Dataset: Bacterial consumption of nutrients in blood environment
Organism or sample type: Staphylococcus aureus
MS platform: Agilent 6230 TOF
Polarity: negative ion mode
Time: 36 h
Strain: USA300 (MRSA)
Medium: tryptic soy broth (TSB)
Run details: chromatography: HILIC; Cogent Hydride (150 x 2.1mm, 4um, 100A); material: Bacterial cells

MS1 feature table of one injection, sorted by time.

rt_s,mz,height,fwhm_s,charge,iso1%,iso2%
687,593.307,6.9e3,7,-,-,-
687,776.418,6.6e3,5,-,-,-
688,425.208,5.3e4,5,-,-,-
688,429.198,5.1e4,5,-,-,-
688,414.269,3.7e4,4,-,-,-
688,568.296,3.7e4,4,-,-,-
688,480.243,2.8e4,4,-,-,-
688,490.275,2.6e4,4,-,-,-
688,534.302,2.5e4,4,-,-,-
688,503.227,2.4e4,7,-,-,-
688,267.144,2.2e4,6,-,-,-
688,591.315,2.2e4,4,-,-,-
688,409.220,2.1e4,4,-,-,-
688,564.312,1.9e4,6,-,-,-
688,607.293,1.9e4,5,-,-,-
688,473.230,1.8e4,4,-,-,-
688,491.269,1.8e4,15,-,-,-
688,583.317,1.8e4,5,-,-,-
688,569.307,1.7e4,6,-,-,-
688,597.339,1.5e4,3,-,-,-
688,717.396,1.4e4,9,-,-,-
688,587.328,1.3e4,6,-,-,-
688,1055.606,1.1e4,5,-,-,-
688,441.208,9.6e3,14,-,-,-
688,732.393,8.8e3,5,-,-,-
688,730.414,8.6e3,5,-,-,-
688,638.314,6.8e3,7,-,-,-
688,584.290,6.8e3,10,-,-,-
688,761.413,5.7e3,6,-,-,-
689,354.177,3.8e4,5,-,-,-
689,644.341,3.8e4,4,-,-,-
689,656.380,3.2e4,4,-,-,-
689,713.402,2.9e4,5,1,64,-
689,612.370,2.6e4,4,-,-,-
689,416.248,2.3e4,11,-,-,-
689,525.336,2.3e4,4,-,-,-
689,351.178,2.3e4,15,-,-,-
689,631.355,2.1e4,5,-,-,-
689,365.195,2.1e4,7,-,-,-
689,274.140,1.7e4,5,-,-,-
